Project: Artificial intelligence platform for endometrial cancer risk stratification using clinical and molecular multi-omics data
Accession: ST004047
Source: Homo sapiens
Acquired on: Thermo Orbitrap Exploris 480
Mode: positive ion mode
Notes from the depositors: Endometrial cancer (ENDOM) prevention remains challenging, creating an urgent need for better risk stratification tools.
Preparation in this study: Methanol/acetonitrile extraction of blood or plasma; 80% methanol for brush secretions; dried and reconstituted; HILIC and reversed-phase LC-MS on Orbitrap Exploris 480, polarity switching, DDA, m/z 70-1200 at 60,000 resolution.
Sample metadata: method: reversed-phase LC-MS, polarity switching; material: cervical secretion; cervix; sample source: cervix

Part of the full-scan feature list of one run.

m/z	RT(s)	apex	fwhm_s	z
775.191	270	2.1e6	5	-
97.991	270	1.5e6	108	-
625.668	270	1.2e6	6	3
774.990	270	9.5e5	5	-
491.299	270	8.6e5	3	-
646.160	270	8.6e5	5	3
523.632	270	8.4e5	4	-
968.485	270	6.7e5	13	-
553.830	270	5.9e5	5	-
445.288	271	2.9e6	4	-
197.001	271	1.3e6	125	-
436.775	271	1.3e6	4	2
775.591	271	1.2e6	8	-
775.792	271	1.1e6	5	-
968.737	271	1.0e6	9	2
318.181	271	9.7e5	3	-
338.968	271	5.0e5	7	-
271.152	272	3.0e6	7	1
90.526	272	2.6e6	116	-
584.357	272	1.6e6	5	2
775.392	272	1.3e6	7	-
254.137	272	1.7e6	4	-
1041.475	272	9.3e5	3	-
1041.807	272	8.0e5	3	-
950.756	272	5.7e5	3	-
530.283	273	3.5e6	3	2
467.301	273	3.3e6	3	2
606.370	273	1.9e6	5	2
251.126	273	8.0e5	9	-
597.856	273	7.8e5	4	-
733.331	274	2.3e6	3	2
877.629	274	2.2e6	3	2
697.908	274	2.0e6	5	-
698.309	274	1.8e6	5	-
877.880	274	1.7e6	5	2
698.709	274	1.6e6	3	-
184.082	274	1.5e6	122	-
698.509	274	1.4e6	3	-
303.178	274	1.2e6	3	-
275.049	274	1.1e6	4	-
